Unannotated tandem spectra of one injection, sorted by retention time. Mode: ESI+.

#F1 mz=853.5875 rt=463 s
m/z 233.181, 16 / 234.179, 28 / 253.067, 15 / 296.097, 18 / 485.250, 17 / 521.284, 22 / 563.381, 17 / 849.664, 30 / 850.561, 16 / 853.586, 999.

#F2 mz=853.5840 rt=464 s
m/z 233.203, 18 / 245.152, 18 / 325.106, 19 / 433.176, 19 / 807.995, 24 / 809.012, 27 / 809.976, 22 / 819.419, 25 / 851.544, 27 / 853.583, 999.

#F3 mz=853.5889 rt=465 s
m/z 91.053, 34 / 162.967, 40 / 215.086, 51 / 331.169, 51 / 340.296, 35 / 371.001, 40 / 392.207, 42 / 808.008, 114 / 849.538, 53 / 853.586, 999.

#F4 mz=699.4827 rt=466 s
m/z 93.068, 69 / 101.054, 79 / 271.016, 86 / 292.950, 74 / 333.063, 84 / 361.233, 999 / 362.234, 270 / 363.236, 79 / 374.201, 76 / 539.374, 81.

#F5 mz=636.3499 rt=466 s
m/z 89.056, 218 / 105.067, 409 / 197.012, 172 / 221.144, 228 / 234.077, 181 / 573.842, 242 / 633.346, 218 / 634.339, 246 / 634.371, 307 / 636.353, 999.

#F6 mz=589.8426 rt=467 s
m/z 105.069, 999 / 131.083, 272 / 147.088, 280 / 149.091, 318 / 155.063, 242 / 177.112, 394 / 232.133, 310 / 379.196, 250 / 529.292, 257 / 571.387, 272.

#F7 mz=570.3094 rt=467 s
m/z 105.068, 645 / 145.051, 64 / 156.092, 78 / 303.165, 68 / 463.249, 74 / 544.243, 66 / 567.299, 305 / 567.812, 242 / 568.324, 146 / 570.306, 999.

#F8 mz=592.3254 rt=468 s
m/z 89.057, 195 / 104.056, 115 / 105.068, 666 / 327.083, 115 / 419.239, 122 / 567.297, 195 / 589.321, 230 / 589.819, 307 / 590.351, 211 / 592.325, 999.

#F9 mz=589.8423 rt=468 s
m/z 153.086, 877 / 163.114, 853 / 183.142, 780 / 210.119, 877 / 212.998, 707 / 232.124, 853 / 285.170, 731 / 305.236, 731 / 313.229, 902 / 529.798, 999.

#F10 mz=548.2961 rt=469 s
m/z 105.068, 749 / 133.084, 235 / 137.033, 140 / 210.113, 125 / 277.102, 117 / 281.080, 155 / 420.175, 114 / 545.284, 231 / 545.787, 484 / 548.294, 999.

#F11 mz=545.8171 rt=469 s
m/z 105.068, 999 / 159.109, 123 / 171.066, 100 / 187.147, 126 / 210.111, 100 / 246.192, 108 / 391.192, 93 / 433.938, 123 / 498.489, 104 / 542.380, 97.

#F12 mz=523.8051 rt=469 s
m/z 105.067, 999 / 133.088, 226 / 177.108, 220 / 234.198, 161 / 275.157, 140 / 315.154, 166 / 391.192, 166 / 418.219, 172 / 503.266, 156 / 521.313, 156.

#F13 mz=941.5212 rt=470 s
m/z 105.074, 53 / 156.072, 33 / 199.089, 47 / 225.128, 43 / 287.144, 58 / 391.207, 36 / 435.218, 37 / 463.272, 37 / 937.565, 100 / 941.527, 999.

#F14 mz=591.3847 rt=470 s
m/z 153.088, 999 / 183.135, 105 / 191.922, 70 / 285.263, 57 / 301.145, 55 / 313.236, 559 / 314.235, 88 / 321.076, 61 / 566.940, 64 / 589.305, 110.

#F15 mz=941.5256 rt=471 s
m/z 95.008, 87 / 143.090, 120 / 237.099, 90 / 243.109, 126 / 402.954, 78 / 428.837, 81 / 464.212, 108 / 625.068, 78 / 655.872, 87 / 941.527, 999.

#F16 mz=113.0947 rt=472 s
m/z 90.949, 52 / 95.082, 312 / 98.013, 212 / 113.094, 999.

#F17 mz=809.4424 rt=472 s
m/z 87.041, 67 / 133.084, 66 / 171.058, 62 / 199.098, 64 / 367.179, 36 / 463.248, 52 / 615.169, 47 / 787.692, 42 / 805.497, 38 / 809.446, 999.

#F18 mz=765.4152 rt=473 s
m/z 105.071, 132 / 134.091, 132 / 147.113, 110 / 180.950, 125 / 253.140, 103 / 346.925, 99 / 473.834, 121 / 486.260, 110 / 649.331, 107 / 765.414, 999.

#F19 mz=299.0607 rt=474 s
m/z 207.035, 87 / 225.046, 133 / 229.879, 77 / 233.223, 59 / 237.223, 80 / 266.994, 59 / 281.036, 77 / 282.046, 68 / 283.032, 201 / 299.062, 999.

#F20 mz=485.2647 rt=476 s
m/z 147.116, 56 / 148.996, 222 / 165.093, 68 / 223.029, 73 / 254.147, 71 / 337.273, 154 / 359.245, 62 / 378.265, 56 / 406.264, 92 / 485.268, 999.

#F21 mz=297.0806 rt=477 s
m/z 175.141, 138 / 209.010, 306 / 228.028, 164 / 248.984, 146 / 265.021, 209 / 266.998, 613 / 268.992, 146 / 281.051, 799 / 283.030, 999 / 284.029, 431.

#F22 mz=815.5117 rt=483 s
m/z 89.058, 14 / 435.214, 18 / 463.253, 21 / 567.307, 15 / 729.403, 105 / 730.406, 35 / 794.527, 18 / 811.577, 13 / 812.561, 13 / 815.513, 999.

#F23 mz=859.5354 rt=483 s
m/z 247.204, 14 / 419.220, 21 / 479.240, 18 / 773.424, 143 / 773.519, 16 / 774.433, 77 / 787.448, 22 / 855.590, 68 / 856.589, 50 / 859.538, 999.

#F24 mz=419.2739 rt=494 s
m/z 97.064, 79 / 155.012, 54 / 244.175, 64 / 310.002, 54 / 334.156, 52 / 360.684, 59 / 416.736, 49 / 417.237, 86 / 417.397, 61 / 419.275, 999.

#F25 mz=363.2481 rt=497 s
m/z 93.028, 71 / 177.053, 80 / 239.031, 114 / 269.085, 104 / 271.111, 109 / 300.133, 118 / 305.243, 123 / 325.252, 90 / 361.234, 99 / 363.252, 999.

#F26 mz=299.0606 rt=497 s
m/z 81.075, 156 / 95.082, 134 / 225.039, 159 / 245.970, 105 / 267.995, 119 / 281.036, 105 / 281.056, 116 / 282.052, 311 / 283.228, 90 / 299.057, 999.

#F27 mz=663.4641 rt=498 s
m/z 123.119, 145 / 149.093, 88 / 215.181, 100 / 228.248, 73 / 253.144, 85 / 270.919, 73 / 490.261, 70 / 559.370, 88 / 661.449, 173 / 663.468, 999.

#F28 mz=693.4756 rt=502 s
m/z 135.077, 30 / 172.091, 27 / 175.153, 30 / 223.164, 26 / 417.150, 30 / 529.241, 29 / 622.750, 25 / 655.417, 35 / 690.525, 30 / 693.478, 999.

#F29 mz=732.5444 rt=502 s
m/z 89.062, 274 / 133.050, 150 / 145.049, 135 / 257.238, 197 / 265.175, 155 / 494.559, 181 / 690.617, 155 / 728.466, 331 / 730.835, 145 / 732.539, 999.

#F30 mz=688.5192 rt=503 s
m/z 109.007, 273 / 117.090, 226 / 133.085, 707 / 177.113, 339 / 253.148, 302 / 506.022, 245 / 640.075, 245 / 671.490, 452 / 672.485, 594 / 688.526, 999.

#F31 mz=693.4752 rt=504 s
m/z 133.084, 30 / 261.223, 69 / 297.198, 32 / 332.186, 38 / 355.284, 33 / 581.169, 40 / 653.191, 37 / 673.678, 40 / 690.526, 43 / 693.471, 999.

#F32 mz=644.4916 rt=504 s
m/z 89.058, 999 / 101.089, 580 / 133.081, 939 / 177.109, 563 / 214.990, 324 / 355.279, 239 / 627.456, 615 / 628.465, 461 / 641.408, 256 / 644.500, 819.

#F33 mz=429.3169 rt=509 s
m/z 149.057, 29 / 218.889, 30 / 239.021, 30 / 261.171, 29 / 285.139, 30 / 299.262, 31 / 386.218, 30 / 397.000, 39 / 427.212, 123 / 429.318, 999.

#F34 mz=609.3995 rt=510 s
m/z 168.106, 95 / 232.093, 77 / 287.135, 91 / 300.110, 102 / 411.111, 80 / 418.121, 77 / 535.180, 88 / 606.338, 80 / 607.272, 106 / 609.395, 999.

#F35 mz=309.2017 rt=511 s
m/z 80.948, 97 / 179.134, 89 / 203.177, 83 / 236.105, 83 / 241.071, 111 / 276.860, 83 / 299.061, 97 / 299.255, 173 / 307.302, 89 / 309.202, 999.

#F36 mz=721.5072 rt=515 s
m/z 101.059, 24 / 121.060, 24 / 145.065, 26 / 177.085, 41 / 249.099, 25 / 275.200, 27 / 370.024, 26 / 719.189, 26 / 719.487, 85 / 721.508, 999.

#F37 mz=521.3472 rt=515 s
m/z 134.104, 122 / 182.978, 98 / 225.038, 220 / 275.197, 98 / 381.185, 94 / 402.918, 126 / 418.996, 94 / 421.005, 98 / 421.219, 94 / 521.351, 999.

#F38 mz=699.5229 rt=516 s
m/z 101.096, 389 / 117.088, 277 / 175.125, 143 / 194.155, 151 / 233.171, 285 / 331.157, 182 / 592.000, 156 / 597.311, 138 / 603.055, 134 / 697.452, 999.

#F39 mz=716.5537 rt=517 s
m/z 131.066, 237 / 321.902, 272 / 352.284, 237 / 355.863, 263 / 365.182, 245 / 435.023, 280 / 441.951, 237 / 616.174, 254 / 713.433, 403 / 716.549, 999.

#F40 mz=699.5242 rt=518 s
m/z 85.068, 146 / 101.095, 363 / 117.090, 443 / 175.127, 306 / 275.221, 122 / 292.210, 141 / 335.154, 127 / 351.263, 113 / 377.917, 174 / 697.450, 999.

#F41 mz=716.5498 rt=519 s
m/z 175.125, 799 / 205.019, 856 / 233.172, 799 / 251.172, 713 / 313.267, 742 / 362.985, 713 / 369.183, 742 / 371.049, 685 / 622.244, 742 / 625.271, 999.

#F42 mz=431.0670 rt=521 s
m/z 91.051, 111 / 327.959, 117 / 344.973, 588 / 345.971, 181 / 346.991, 163 / 415.035, 999 / 416.028, 358 / 417.041, 282 / 418.039, 99 / 429.266, 166.

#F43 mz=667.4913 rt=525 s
m/z 103.050, 26 / 105.068, 47 / 265.173, 35 / 305.231, 29 / 315.182, 28 / 328.122, 32 / 345.239, 999 / 346.241, 165 / 347.243, 55 / 399.247, 39.

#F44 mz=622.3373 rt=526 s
m/z 103.056, 232 / 105.068, 999 / 177.112, 172 / 508.789, 182 / 560.186, 187 / 619.442, 217 / 619.856, 424 / 620.375, 182 / 620.440, 605 / 622.338, 863.

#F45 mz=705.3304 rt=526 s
m/z 418.168, 82 / 447.212, 104 / 460.181, 69 / 475.214, 121 / 476.221, 101 / 535.235, 272 / 536.254, 76 / 593.248, 62 / 608.264, 999 / 609.265, 260.

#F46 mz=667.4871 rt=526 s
m/z 105.069, 999 / 156.070, 215 / 225.121, 353 / 298.167, 203 / 345.239, 784 / 346.241, 401 / 419.253, 251 / 549.261, 209 / 664.475, 527 / 665.326, 233.

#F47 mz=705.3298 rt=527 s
m/z 447.217, 130 / 475.209, 135 / 476.213, 122 / 503.204, 70 / 521.245, 80 / 535.235, 426 / 549.251, 69 / 580.261, 67 / 608.261, 999 / 609.266, 453.

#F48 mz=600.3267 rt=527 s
m/z 105.068, 287 / 180.017, 112 / 189.131, 119 / 243.116, 139 / 281.050, 132 / 287.144, 135 / 375.204, 125 / 597.828, 231 / 598.345, 211 / 600.328, 999.

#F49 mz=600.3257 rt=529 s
m/z 105.069, 573 / 105.096, 111 / 131.057, 139 / 435.238, 131 / 483.234, 131 / 490.135, 119 / 507.274, 176 / 524.190, 115 / 597.829, 176 / 600.331, 999.

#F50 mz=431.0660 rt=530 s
m/z 311.292, 999 / 312.299, 227 / 326.959, 95 / 344.980, 529 / 345.975, 120 / 345.992, 134 / 346.970, 133 / 415.035, 682 / 416.038, 107 / 417.035, 219.

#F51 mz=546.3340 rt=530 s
m/z 263.043, 403 / 319.111, 155 / 356.680, 80 / 375.168, 999 / 376.172, 181 / 431.233, 464 / 432.239, 92 / 487.302, 511 / 488.306, 288 / 509.277, 186.

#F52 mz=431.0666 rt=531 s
m/z 91.056, 158 / 225.037, 188 / 311.293, 999 / 312.296, 409 / 344.973, 826 / 345.970, 188 / 346.970, 146 / 415.037, 977 / 416.042, 263 / 417.031, 274.

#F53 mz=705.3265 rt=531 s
m/z 432.197, 64 / 447.213, 162 / 475.212, 168 / 476.214, 81 / 535.231, 210 / 549.237, 69 / 561.263, 74 / 608.261, 999 / 609.264, 287 / 610.290, 69.

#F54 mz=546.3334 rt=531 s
m/z 105.068, 126 / 263.046, 661 / 319.108, 773 / 375.173, 999 / 376.172, 382 / 431.234, 394 / 432.240, 260 / 487.293, 717 / 488.295, 490 / 509.275, 427.

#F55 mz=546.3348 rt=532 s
m/z 105.070, 140 / 263.048, 151 / 319.108, 368 / 375.167, 523 / 376.174, 257 / 431.236, 412 / 432.232, 93 / 487.294, 999 / 488.299, 310 / 509.281, 257.

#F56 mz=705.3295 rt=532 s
m/z 475.212, 319 / 503.201, 190 / 531.252, 208 / 535.230, 143 / 535.331, 134 / 537.233, 166 / 608.267, 999 / 609.271, 624 / 642.295, 185 / 657.586, 134.

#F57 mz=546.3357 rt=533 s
m/z 105.067, 98 / 263.046, 60 / 319.112, 187 / 375.175, 206 / 376.172, 72 / 431.232, 230 / 487.298, 999 / 488.298, 254 / 488.651, 56 / 509.294, 67.

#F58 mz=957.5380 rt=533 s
m/z 105.069, 67 / 106.069, 62 / 199.096, 82 / 331.170, 84 / 507.255, 89 / 537.312, 72 / 683.644, 74 / 695.350, 69 / 801.119, 72 / 957.544, 999.

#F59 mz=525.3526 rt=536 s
m/z 90.946, 101 / 130.083, 92 / 159.147, 117 / 307.140, 105 / 308.020, 101 / 487.293, 111 / 517.864, 95 / 522.348, 130 / 522.864, 162 / 525.348, 999.

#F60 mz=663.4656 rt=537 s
m/z 430.218, 89 / 445.277, 246 / 457.349, 116 / 493.215, 97 / 531.264, 134 / 567.723, 89 / 605.299, 93 / 660.413, 89 / 661.450, 283 / 663.466, 999.

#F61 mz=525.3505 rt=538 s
m/z 119.095, 79 / 141.948, 89 / 200.944, 89 / 221.131, 76 / 263.040, 92 / 381.401, 79 / 480.296, 79 / 493.300, 86 / 523.841, 89 / 525.351, 999.

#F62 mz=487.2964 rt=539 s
m/z 133.099, 999 / 134.101, 207 / 189.111, 187 / 263.045, 267 / 319.112, 484 / 375.172, 835 / 376.182, 250 / 431.232, 719 / 432.231, 154 / 487.291, 633.

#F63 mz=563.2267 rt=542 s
m/z 447.174, 149 / 461.197, 89 / 462.211, 132 / 474.203, 145 / 475.172, 161 / 490.193, 208 / 517.225, 239 / 518.230, 91 / 535.235, 221 / 563.230, 999.

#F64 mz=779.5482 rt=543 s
m/z 141.051, 20 / 177.112, 18 / 367.253, 23 / 374.304, 24 / 390.271, 18 / 521.258, 18 / 776.474, 25 / 776.606, 21 / 777.523, 26 / 779.547, 999.

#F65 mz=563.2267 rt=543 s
m/z 236.082, 115 / 447.179, 100 / 464.243, 100 / 490.196, 178 / 508.242, 131 / 517.225, 184 / 535.227, 328 / 536.234, 147 / 537.244, 119 / 563.224, 999.

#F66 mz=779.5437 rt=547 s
m/z 210.005, 41 / 245.153, 42 / 260.211, 29 / 261.991, 35 / 517.247, 41 / 578.137, 38 / 648.113, 31 / 725.421, 34 / 776.509, 53 / 779.546, 999.

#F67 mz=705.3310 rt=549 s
m/z 274.070, 109 / 447.217, 109 / 475.210, 132 / 504.156, 103 / 535.232, 280 / 589.400, 109 / 608.260, 999 / 609.261, 315 / 610.257, 119 / 703.467, 112.

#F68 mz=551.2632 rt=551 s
m/z 224.086, 143 / 267.156, 139 / 422.229, 166 / 447.181, 162 / 462.217, 143 / 463.211, 197 / 481.222, 154 / 494.255, 147 / 549.244, 359 / 551.263, 999.

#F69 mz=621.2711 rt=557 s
m/z 416.185, 45 / 420.213, 54 / 431.182, 47 / 461.193, 126 / 474.243, 43 / 475.251, 63 / 547.238, 176 / 549.237, 45 / 593.272, 72 / 621.273, 999.

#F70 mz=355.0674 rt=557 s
m/z 75.046, 161 / 91.056, 125 / 101.985, 156 / 153.090, 186 / 207.035, 231 / 209.010, 135 / 270.982, 125 / 285.001, 301 / 285.026, 176 / 355.070, 999.

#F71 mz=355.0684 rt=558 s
m/z 91.058, 276 / 117.072, 105 / 125.130, 113 / 268.008, 113 / 268.973, 146 / 285.009, 418 / 286.001, 134 / 303.019, 105 / 353.271, 167 / 355.071, 999.

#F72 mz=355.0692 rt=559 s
m/z 268.951, 123 / 285.008, 170 / 286.021, 72 / 309.144, 59 / 313.290, 105 / 335.300, 64 / 353.190, 67 / 353.265, 999 / 353.305, 200 / 355.066, 383.

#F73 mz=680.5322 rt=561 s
m/z 231.143, 23 / 313.205, 20 / 331.212, 21 / 350.256, 114 / 350.758, 36 / 353.265, 999 / 354.268, 161 / 387.234, 12 / 515.394, 43 / 515.898, 28.

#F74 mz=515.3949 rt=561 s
m/z 131.000, 132 / 223.046, 95 / 231.140, 290 / 313.205, 176 / 331.215, 218 / 350.258, 999 / 350.757, 496 / 351.258, 139 / 387.237, 156 / 515.396, 160.

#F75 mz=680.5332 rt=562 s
m/z 231.141, 21 / 313.204, 17 / 331.214, 17 / 350.256, 113 / 350.755, 42 / 353.264, 999 / 354.269, 145 / 515.393, 35 / 515.897, 37 / 516.398, 11.

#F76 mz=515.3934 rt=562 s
m/z 112.029, 57 / 223.048, 96 / 231.144, 161 / 295.198, 63 / 313.205, 82 / 331.216, 112 / 350.256, 999 / 350.759, 574 / 351.258, 101 / 359.266, 54.

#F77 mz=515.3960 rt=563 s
m/z 223.048, 97 / 231.142, 104 / 313.204, 74 / 313.275, 54 / 331.217, 116 / 350.257, 999 / 350.757, 568 / 351.262, 100 / 387.241, 57 / 515.394, 50.

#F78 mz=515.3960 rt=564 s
m/z 112.028, 101 / 231.143, 109 / 313.204, 80 / 331.213, 63 / 332.217, 41 / 350.258, 999 / 350.758, 599 / 351.260, 159 / 352.259, 43 / 387.239, 51.

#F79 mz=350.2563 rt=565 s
m/z 112.032, 121 / 223.048, 132 / 231.139, 247 / 239.238, 227 / 295.191, 181 / 313.204, 247 / 313.278, 181 / 331.218, 204 / 332.218, 144 / 350.256, 999.

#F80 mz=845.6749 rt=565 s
m/z 130.999, 60 / 231.142, 244 / 313.203, 78 / 331.215, 143 / 350.257, 999 / 350.758, 375 / 352.254, 73 / 387.238, 95 / 515.397, 651 / 515.900, 297.

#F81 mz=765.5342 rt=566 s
m/z 117.090, 130 / 187.023, 115 / 197.079, 180 / 304.997, 115 / 313.203, 160 / 411.180, 150 / 534.723, 130 / 618.258, 180 / 761.574, 125 / 765.533, 999.

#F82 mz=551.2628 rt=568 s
m/z 433.197, 67 / 435.213, 99 / 446.218, 92 / 449.192, 64 / 460.230, 78 / 461.218, 59 / 533.256, 239 / 534.257, 70 / 549.373, 96 / 551.266, 999.

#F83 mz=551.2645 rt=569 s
m/z 392.200, 91 / 435.221, 87 / 445.203, 104 / 450.243, 83 / 461.230, 133 / 463.215, 135 / 494.265, 81 / 533.253, 482 / 534.253, 196 / 551.269, 999.

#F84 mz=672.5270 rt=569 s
m/z 89.059, 316 / 149.009, 255 / 175.129, 306 / 265.160, 326 / 333.036, 387 / 345.238, 357 / 360.123, 285 / 498.277, 347 / 652.367, 296 / 672.520, 999.

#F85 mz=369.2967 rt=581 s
m/z 152.993, 111 / 180.963, 106 / 209.030, 102 / 225.043, 361 / 226.043, 120 / 281.058, 153 / 350.267, 102 / 351.258, 106 / 365.711, 106 / 369.293, 999.

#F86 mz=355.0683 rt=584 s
m/z 91.054, 150 / 247.245, 182 / 265.256, 174 / 266.990, 135 / 285.009, 526 / 286.013, 129 / 287.001, 165 / 331.296, 197 / 335.253, 120 / 355.068, 999.

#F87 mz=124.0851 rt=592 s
m/z 118.948, 47 / 124.086, 999.

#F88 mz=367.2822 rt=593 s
m/z 81.027, 132 / 126.025, 174 / 139.076, 130 / 154.938, 94 / 167.105, 116 / 205.083, 94 / 207.139, 97 / 281.176, 99 / 288.082, 127 / 367.282, 999.

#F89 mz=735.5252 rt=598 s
m/z 112.045, 49 / 232.130, 53 / 366.245, 49 / 493.330, 57 / 595.339, 55 / 731.538, 57 / 732.491, 49 / 733.420, 69 / 733.488, 65 / 735.526, 999.

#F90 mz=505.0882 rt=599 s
m/z 149.048, 201 / 400.985, 303 / 401.991, 267 / 403.961, 198 / 418.995, 844 / 421.004, 297 / 489.056, 999 / 490.058, 821 / 491.066, 303 / 505.083, 257.

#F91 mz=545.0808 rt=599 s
m/z 91.053, 131 / 145.101, 170 / 213.070, 165 / 247.056, 92 / 315.235, 92 / 345.004, 112 / 362.871, 116 / 391.188, 112 / 543.268, 97 / 545.082, 999.

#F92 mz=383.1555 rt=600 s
m/z 77.004, 241 / 207.030, 297 / 223.064, 634 / 225.042, 999 / 226.044, 275 / 227.036, 192 / 281.049, 124 / 291.127, 294 / 292.143, 158 / 299.056, 247.

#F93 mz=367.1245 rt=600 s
m/z 203.050, 106 / 265.023, 117 / 268.998, 94 / 281.100, 86 / 283.031, 280 / 285.007, 97 / 299.061, 999 / 300.060, 120 / 301.055, 86 / 351.093, 91.

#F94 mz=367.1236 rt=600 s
m/z 145.057, 67 / 225.037, 73 / 281.049, 188 / 283.026, 72 / 284.031, 75 / 285.008, 77 / 299.061, 999 / 300.061, 139 / 301.055, 90 / 351.091, 105.

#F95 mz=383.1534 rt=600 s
m/z 191.001, 152 / 207.035, 333 / 223.064, 757 / 225.042, 999 / 227.036, 181 / 281.045, 222 / 291.131, 214 / 292.133, 156 / 299.062, 156 / 300.060, 160.

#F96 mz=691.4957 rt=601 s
m/z 133.084, 96 / 155.096, 165 / 176.997, 96 / 249.089, 96 / 261.220, 100 / 390.309, 88 / 629.823, 92 / 654.187, 107 / 659.517, 122 / 691.498, 999.

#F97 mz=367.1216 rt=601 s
m/z 111.052, 77 / 216.915, 87 / 266.991, 93 / 281.047, 75 / 283.029, 83 / 299.060, 999 / 300.065, 286 / 301.058, 113 / 323.064, 85 / 351.095, 134.

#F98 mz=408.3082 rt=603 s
m/z 81.014, 197 / 178.119, 130 / 192.139, 158 / 206.148, 186 / 221.175, 166 / 236.161, 328 / 250.178, 999 / 251.180, 172 / 266.173, 461 / 406.308, 233.

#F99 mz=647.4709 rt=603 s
m/z 252.037, 100 / 260.104, 100 / 308.848, 100 / 313.259, 100 / 403.278, 104 / 537.214, 140 / 600.312, 100 / 645.271, 260 / 645.481, 116 / 647.473, 999.

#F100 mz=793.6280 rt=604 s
m/z 81.015, 291 / 150.089, 274 / 164.100, 317 / 221.164, 227 / 236.160, 360 / 250.176, 999 / 251.179, 279 / 266.174, 343 / 408.308, 789 / 409.318, 210.

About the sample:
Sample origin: Citrus sinensis
MS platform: maXis 4G
Study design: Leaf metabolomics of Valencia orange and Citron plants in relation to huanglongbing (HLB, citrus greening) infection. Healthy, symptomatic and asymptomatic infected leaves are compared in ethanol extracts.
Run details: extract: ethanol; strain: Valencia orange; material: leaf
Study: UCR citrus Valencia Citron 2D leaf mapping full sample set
